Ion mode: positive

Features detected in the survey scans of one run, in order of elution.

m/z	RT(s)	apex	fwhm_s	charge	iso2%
497.322	786	4.0e1	5	-	-
223.988	786	3.6e1	8	-	-
629.431	786	1.2e2	3	-	-
831.465	786	1.1e2	8	-	-
817.473	786	8.7e1	10	-	-
614.413	786	8.6e1	11	-	-
742.459	786	6.4e1	8	-	-
671.264	786	6.2e1	8	-	-
863.443	786	6.2e1	8	-	-
821.422	786	5.9e1	4	2	-
751.322	786	5.6e1	5	-	-
632.406	786	4.3e1	9	-	-
368.150	786	4.2e1	5	2	-
434.195	786	4.1e1	12	-	-
417.683	786	3.9e1	12	-	-
509.202	786	3.8e1	12	-	-
367.146	786	3.5e1	9	-	-
776.463	787	9.3e1	19	-	-
832.485	787	5.0e1	8	-	-
747.382	787	4.4e1	11	-	-
695.385	787	4.4e1	5	-	-
663.396	787	4.1e1	5	-	-
527.335	787	3.8e1	11	-	-
547.363	787	1.3e2	6	1	18
849.440	787	1.2e2	6	-	-
673.277	787	1.0e2	3	-	-
425.690	787	5.4e1	14	-	-
751.311	787	4.6e1	8	-	-
837.438	787	4.5e1	3	-	-
822.430	787	4.0e1	7	2	-
628.431	787	3.9e1	6	-	-
691.419	787	3.9e1	4	-	-
528.241	787	3.9e1	5	-	-
789.474	788	1.1e2	22	-	-
659.372	788	1.0e2	6	-	-
529.360	788	7.0e1	10	-	-
623.281	788	6.5e1	12	-	-
617.413	788	5.2e1	14	-	-
769.317	788	4.5e1	5	-	-
867.417	788	4.3e1	4	-	-
590.425	788	4.2e1	14	-	-
838.427	788	4.1e1	8	-	-
865.423	788	3.9e1	5	-	-
503.346	788	3.7e1	7	-	-
622.288	788	3.5e1	7	-	-
776.454	788	8.8e1	3	-	-
615.408	788	7.1e1	8	-	-
599.412	788	6.7e1	13	-	-
383.155	788	5.9e1	21	-	-
870.547	788	5.5e1	9	1	-
385.159	788	3.6e1	9	-	-
408.255	788	3.5e1	6	-	-
779.395	788	3.3e1	3	-	-
147.934	789	9.4e1	17	-	-
627.441	789	8.2e1	4	-	-
483.255	789	6.0e1	5	-	-
660.390	789	5.6e1	4	-	-
382.153	789	3.7e1	9	-	-
442.209	789	4.9e1	24	-	-
844.520	789	4.3e1	5	-	-
424.199	789	3.4e1	16	-	-
641.431	790	4.4e1	8	-	-
441.211	790	9.0e1	22	2	-
433.697	790	4.3e1	11	-	-
284.909	790	3.7e1	29	-	-
381.150	791	5.8e1	10	-	-
672.272	791	5.4e1	2	-	-
245.877	792	6.3e1	6	-	-
881.411	792	4.7e1	4	-	-
141.980	792	3.7e1	4	-	-
434.201	792	3.8e1	3	-	-
547.366	793	1.1e2	8	1	-
381.158	793	6.4e1	4	-	-
245.880	793	6.4e1	27	1	-
186.982	793	5.5e1	9	-	-
691.405	793	4.3e1	14	-	-
455.210	793	3.8e1	6	-	-
641.440	794	4.7e1	11	-	-
637.263	794	1.0e2	14	-	-
641.284	794	8.9e1	6	1	-
638.270	795	1.2e2	23	-	-
641.292	795	9.6e1	22	-	-
140.994	795	8.8e1	10	-	-
507.328	795	4.6e1	18	-	-
628.433	795	3.8e1	4	-	-
515.328	795	8.8e1	4	-	-
543.255	795	5.2e1	19	-	-
184.985	796	1.3e2	50	-	-
621.277	796	9.6e1	15	1	-
669.269	796	4.3e1	9	-	-
530.382	796	3.5e1	3	-	-
685.270	796	3.4e1	4	-	-
502.361	797	3.9e1	4	-	-
653.275	797	6.2e1	5	-	-
483.248	797	4.7e1	5	1	-
706.276	798	3.7e1	15	-	-
642.289	798	3.3e1	10	-	-
672.280	798	7.0e1	10	-	-
112.516	798	5.1e1	13	-	-
630.439	798	4.3e1	3	-	-
690.285	799	6.5e1	19	-	-
691.280	799	4.9e1	8	-	-
140.990	799	1.0e2	8	-	-
141.983	800	3.9e1	3	-	-
707.285	800	3.7e1	11	-	-
117.961	801	8.6e1	42	-	-
669.279	801	5.5e1	7	-	-
142.989	801	3.7e1	16	-	-
881.413	801	3.3e1	4	-	-
145.953	801	6.9e1	11	-	-
721.282	801	3.9e1	8	-	-
598.403	801	3.4e1	7	-	-
685.282	802	6.2e1	6	-	-
284.911	802	4.2e1	5	-	-
790.480	802	3.8e1	6	-	-
483.256	802	3.6e1	8	-	-
629.437	803	1.0e2	18	-	-
615.410	803	8.4e1	4	-	-
654.270	803	5.4e1	13	-	-
548.359	803	3.5e1	5	-	-
712.284	803	3.3e1	5	-	-
433.195	803	9.2e1	22	-	-
623.292	803	4.3e1	3	-	-
807.488	803	3.8e1	6	-	-
597.403	804	6.8e1	15	-	-
719.286	804	5.2e1	10	-	-
381.154	804	5.1e1	7	-	-
753.280	804	4.7e1	17	-	-
547.361	804	9.7e1	5	-	-
515.321	804	8.0e1	5	1	-
630.437	804	5.5e1	6	-	-
392.275	804	4.8e1	5	-	-
870.541	804	3.6e1	6	-	-
243.883	805	1.3e2	39	1	-
595.397	805	1.0e2	22	1	-
856.539	805	1.0e2	6	-	-
653.283	805	1.0e2	23	-	-
631.403	805	4.8e1	9	-	-
845.499	805	3.7e1	4	-	-
705.277	805	7.9e1	24	-	-
284.908	805	5.1e1	19	-	-
628.434	806	9.1e1	6	-	-
647.418	806	3.9e1	5	-	-
353.263	806	6.2e1	12	-	-
245.878	806	5.9e1	10	-	-
450.218	806	5.0e1	5	-	-
425.207	806	4.6e1	8	-	-
865.484	806	3.5e1	7	-	-
857.533	807	4.8e1	6	-	-
449.709	807	7.6e1	13	2	-
383.255	807	3.3e1	4	-	-
670.288	808	5.4e1	7	-	-
685.273	809	4.6e1	4	-	-
622.266	809	4.0e1	6	-	-
753.285	809	3.9e1	5	-	-
674.287	809	9.2e1	22	-	-
581.410	809	5.3e1	7	-	-
631.406	809	4.7e1	4	-	-
601.415	809	4.7e1	8	-	-
605.281	809	3.5e1	10	-	-
628.427	810	9.0e1	5	-	-
637.265	810	8.3e1	8	-	-
641.285	810	7.0e1	12	-	-
560.405	810	6.1e1	6	-	-
905.478	810	6.0e1	7	-	-
723.296	810	3.9e1	10	-	-
691.285	810	4.7e1	15	-	-
900.526	810	4.1e1	5	-	-
660.451	811	4.0e1	6	-	-
383.249	811	3.6e1	4	-	-
141.985	811	3.6e1	12	-	-
705.285	811	9.2e1	12	-	-
621.265	811	7.9e1	9	-	-
895.432	811	5.0e1	3	-	-
142.991	811	4.0e1	12	-	-
701.275	811	3.5e1	6	-	-
731.378	812	6.2e1	2	-	-
669.286	812	6.0e1	15	-	-
785.328	812	5.1e1	4	1	-
735.283	812	3.7e1	8	-	-
685.285	812	5.9e1	9	-	-
761.476	812	3.8e1	13	-	-
675.407	813	1.1e2	14	-	-
703.288	813	1.1e2	37	-	-
614.405	813	7.0e1	11	-	-
654.284	813	6.9e1	29	-	-
816.417	813	6.4e1	5	-	-
817.419	813	5.9e1	8	1	-
281.173	813	5.3e1	19	-	-
721.373	813	1.3e2	3	-	-
281.065	813	1.1e2	17	-	-
659.440	813	6.8e1	10	-	-
721.864	813	5.9e1	5	1	-
706.288	813	4.3e1	3	-	-
897.267	813	4.2e1	8	1	-
794.923	813	4.2e1	9	-	-
307.221	813	3.9e1	12	-	-
638.272	814	9.1e1	14	-	-
688.290	814	7.1e1	23	-	-
895.260	814	7.0e1	6	-	-
725.457	814	5.8e1	13	-	-
283.061	814	5.0e1	5	-	-
328.264	814	4.6e1	11	-	-
900.549	814	4.3e1	9	-	-
658.294	814	1.2e2	28	-	-
703.295	814	1.0e2	8	-	-
376.664	814	6.8e1	14	-	-
816.404	814	6.0e1	8	-	-
905.487	815	6.5e1	7	-	-
443.227	815	5.8e1	8	-	-
797.348	815	5.7e1	10	-	-
732.375	815	4.0e1	5	-	-
113.015	815	3.5e1	15	-	-
630.437	815	3.3e1	6	-	-
527.367	815	6.6e1	7	-	-
721.873	815	6.1e1	18	-	-
618.422	815	6.0e1	13	1	-
686.290	815	5.9e1	11	-	-
439.204	815	4.4e1	11	-	-
687.417	815	4.3e1	7	1	-
689.432	815	3.9e1	6	-	-
475.296	815	3.6e1	3	-	-
881.417	815	3.5e1	5	-	-
515.356	816	8.5e1	20	-	-
749.341	816	8.2e1	7	-	-
601.427	816	6.1e1	4	-	-
719.283	816	5.9e1	21	-	-
443.217	816	5.4e1	14	-	-
561.384	816	5.2e1	5	-	-
816.914	816	4.6e1	10	1	-
776.409	816	4.4e1	4	2	-
430.199	816	4.2e1	17	-	-
787.308	816	3.7e1	7	-	-
524.366	816	3.4e1	12	-	-
615.403	816	1.1e2	24	-	-
785.474	816	9.7e1	4	-	-
877.466	816	8.4e1	8	-	-
722.364	816	7.8e1	12	-	-
769.488	816	6.7e1	7	-	-
738.474	816	6.6e1	8	-	-
787.912	816	4.7e1	6	-	-
794.912	816	4.5e1	8	-	-
633.413	817	1.2e2	21	1	-
617.416	817	8.6e1	25	-	-
705.418	817	8.2e1	16	-	-
676.412	817	5.1e1	15	-	-
186.980	817	4.9e1	36	-	-
533.363	817	4.9e1	11	-	-
831.479	817	4.6e1	12	-	-
878.456	817	4.4e1	10	-	-
711.444	817	4.3e1	10	-	-
650.409	817	3.3e1	7	-	-
528.384	817	3.3e1	6	-	-
722.866	817	3.3e1	14	-	-
724.453	817	1.2e2	20	-	-
845.497	817	8.6e1	11	-	-
794.425	817	6.7e1	8	-	-
842.521	817	5.9e1	8	-	-
751.328	817	5.8e1	9	-	-
676.403	817	5.8e1	11	-	-
686.295	817	5.1e1	15	-	-
623.419	817	4.7e1	6	-	-
770.480	817	4.6e1	16	-	-
598.410	817	4.5e1	21	-	-
804.491	817	4.4e1	15	-	-
632.407	817	4.2e1	9	-	-
703.435	817	3.9e1	8	-	-
793.476	817	3.8e1	7	-	-
789.474	817	3.6e1	6	-	-
721.277	817	3.6e1	5	-	-
906.480	817	3.4e1	6	-	-
799.332	817	3.4e1	5	-	-
848.478	818	5.1e1	6	1	-
771.489	818	4.9e1	6	-	-
390.167	818	4.0e1	14	-	-
870.551	818	8.5e1	10	1	-
641.438	818	6.8e1	15	1	-
842.509	818	6.2e1	10	-	-
449.705	818	4.9e1	4	2	-
623.429	818	4.7e1	9	-	-
939.570	818	4.1e1	12	1	-
651.415	818	3.8e1	8	-	-
940.592	818	3.4e1	10	-	-
284.911	818	3.3e1	14	-	-
182.961	819	1.0e2	102	-	-
441.203	819	1.0e2	17	-	-
543.369	819	9.4e1	9	1	-
688.297	819	7.1e1	18	-	-
614.417	819	6.9e1	6	-	-
796.360	819	6.8e1	13	-	-
606.246	819	6.0e1	11	-	-
649.397	819	5.4e1	5	-	-
699.425	819	5.3e1	8	-	-
545.376	819	4.6e1	8	-	-
895.431	819	4.4e1	4	-	-
897.421	819	4.0e1	6	-	-
701.284	819	3.5e1	6	-	-
787.488	819	1.1e2	8	-	-
847.475	819	1.0e2	11	-	-
441.199	819	1.0e2	10	-	-
628.428	819	8.1e1	4	-	-
581.407	819	5.3e1	16	-	-
686.284	819	4.7e1	4	-	-
860.456	819	4.5e1	5	-	-
799.344	819	3.8e1	8	-	-
223.985	819	3.6e1	12	-	-
803.495	820	8.4e1	6	-	-
905.476	820	6.3e1	9	-	-
245.880	820	5.4e1	21	-	-
442.200	820	4.9e1	10	2	-
846.507	820	4.4e1	10	-	-
776.421	820	3.5e1	11	-	-
660.453	820	3.4e1	3	-	-
647.432	820	5.2e1	6	-	-
789.336	820	3.6e1	3	-	-
629.439	821	6.5e1	8	1	-
441.703	821	5.1e1	12	-	-
859.479	821	4.8e1	3	-	-
742.327	821	3.6e1	7	-	-
689.424	821	3.5e1	3	-	-
471.705	821	5.4e1	7	-	-
673.458	821	4.0e1	5	-	-
670.289	822	4.9e1	12	-	-
704.303	822	4.2e1	5	-	-
472.214	822	3.5e1	3	-	-
711.447	822	4.7e1	10	-	-
752.513	822	4.7e1	13	-	-
883.437	822	4.0e1	4	-	-
793.464	822	4.0e1	5	-	-
433.202	822	3.6e1	6	-	-
102.128	823	3.3e1	55	-	-
441.705	823	4.4e1	10	-	-
897.278	823	4.0e1	7	-	-
623.274	823	3.7e1	6	-	-
775.432	823	3.6e1	3	-	-
544.366	823	3.4e1	10	-	-
653.291	824	7.4e1	5	-	-
619.420	824	3.3e1	6	-	-
750.347	825	3.4e1	6	-	-
895.266	826	6.3e1	12	1	-
621.267	826	6.1e1	14	-	-
487.309	826	4.5e1	4	-	-
263.238	826	3.8e1	7	-	-
801.478	826	3.7e1	5	-	-
654.286	826	6.5e1	10	-	-
797.337	826	5.1e1	7	1	-
721.863	826	4.2e1	5	-	-
776.407	826	3.4e1	9	-	-
731.378	827	6.4e1	6	1	-
487.317	827	5.3e1	6	-	-
858.523	827	4.6e1	5	-	-
699.428	827	4.6e1	7	-	-
243.884	827	1.2e2	9	-	-
785.461	827	1.0e2	3	-	-
625.438	827	8.9e1	16	1	-
721.371	827	8.2e1	6	-	-
281.063	827	7.5e1	5	-	-
738.477	827	6.3e1	9	-	-
717.397	827	6.2e1	5	-	-
722.374	827	6.1e1	6	-	-
751.334	827	5.5e1	7	-	-
606.244	827	5.2e1	6	-	-
771.494	827	3.8e1	6	-	-
725.450	827	3.5e1	8	-	-
795.348	828	1.0e2	8	-	-
625.444	828	7.9e1	8	1	-
843.499	828	7.6e1	7	-	-
845.488	828	4.6e1	7	-	-
307.225	828	4.4e1	6	-	-
789.339	828	4.4e1	7	-	-
742.320	828	3.8e1	4	-	-
710.442	828	8.7e1	20	-	-
803.483	828	8.6e1	18	-	-
543.365	828	8.4e1	8	-	-
857.528	828	7.6e1	6	-	-
843.482	828	6.9e1	9	-	-
635.416	828	5.5e1	4	-	-
545.372	828	5.2e1	8	-	-
859.464	828	4.5e1	2	-	-
687.410	828	4.2e1	4	-	-
881.414	828	3.9e1	11	-	-
431.203	828	3.3e1	7	-	-
675.409	829	7.9e1	4	-	-
769.485	829	6.8e1	3	-	-
623.419	829	6.6e1	6	-	-
663.429	829	5.2e1	16	-	-
670.292	829	4.7e1	4	-	-
650.409	829	4.6e1	5	-	-
328.260	829	4.5e1	6	-	-
618.421	829	1.1e2	6	-	-
140.991	829	6.9e1	8	-	-
631.399	829	6.0e1	12	-	-
753.297	829	3.5e1	9	-	-
689.289	830	6.0e1	8	-	-
598.401	830	4.6e1	7	-	-
651.418	830	3.8e1	5	-	-
877.438	830	3.6e1	6	-	-
381.237	830	3.7e1	9	-	-
145.955	831	5.4e1	18	-	-
383.255	832	7.7e1	14	-	-
